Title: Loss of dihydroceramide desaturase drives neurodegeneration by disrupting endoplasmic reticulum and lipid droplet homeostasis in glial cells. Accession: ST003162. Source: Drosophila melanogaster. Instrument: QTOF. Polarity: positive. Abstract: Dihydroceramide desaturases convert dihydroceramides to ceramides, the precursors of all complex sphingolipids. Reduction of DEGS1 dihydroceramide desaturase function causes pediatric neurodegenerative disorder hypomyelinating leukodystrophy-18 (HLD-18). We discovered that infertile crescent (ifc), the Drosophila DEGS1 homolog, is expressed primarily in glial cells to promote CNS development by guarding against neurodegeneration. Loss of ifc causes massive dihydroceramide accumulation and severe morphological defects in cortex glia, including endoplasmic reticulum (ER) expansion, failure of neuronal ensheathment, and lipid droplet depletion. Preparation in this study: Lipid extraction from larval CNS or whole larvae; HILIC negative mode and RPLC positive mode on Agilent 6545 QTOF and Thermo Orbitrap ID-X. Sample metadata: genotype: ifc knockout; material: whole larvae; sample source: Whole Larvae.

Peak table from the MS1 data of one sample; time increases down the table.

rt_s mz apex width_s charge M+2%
994 776.461 2.1e3 13 - -
994 1497.983 1.9e3 6 1 47
994 806.481 1.6e3 12 1 -
994 896.461 1.4e3 9 1 -
997 665.549 3.1e3 6 - -
997 1031.845 2.6e3 6 1 29
997 589.405 1.5e3 5 1 -
998 707.508 1.5e3 5 - -
998 685.525 8.7e3 6 1 11
998 271.227 3.8e3 6 1 -
998 600.553 3.6e3 6 - -
998 614.536 2.3e3 15 1 -
999 1019.845 7.8e3 5 1 24
999 1057.861 3.7e3 5 1 35
999 600.519 1.8e3 17 - -
999 123.089 1.7e3 10 - -
999 311.258 7.2e3 7 - -
999 391.284 1.9e3 27 - -
999 499.436 1.8e3 6 1 -
999 355.284 1.7e3 17 - -
999 565.420 1.5e3 5 - -
1000 628.551 3.2e3 14 - -
1000 556.482 3.1e3 7 - -
1000 862.554 1.6e3 6 - -
1000 810.539 5.8e3 10 1 23
1001 831.644 2.4e3 7 1 -
1001 602.522 4.2e3 6 - -
1002 800.592 2.8e3 7 - -
1002 1506.550 2.2e3 5 1 -
1002 761.507 1.4e3 4 2 -
1003 601.519 8.9e3 7 - -
1003 1484.067 8.1e3 5 1 49
1003 704.522 6.4e3 10 1 15
1003 1528.532 2.3e3 5 2 -
1003 829.643 8.5e3 6 1 -
1003 1506.050 6.6e3 5 1 54
1003 1528.031 3.8e3 5 1 58
1003 1517.041 1.7e3 4 2 -
1003 815.626 1.7e3 5 - -
1004 718.571 3.4e3 5 1 -
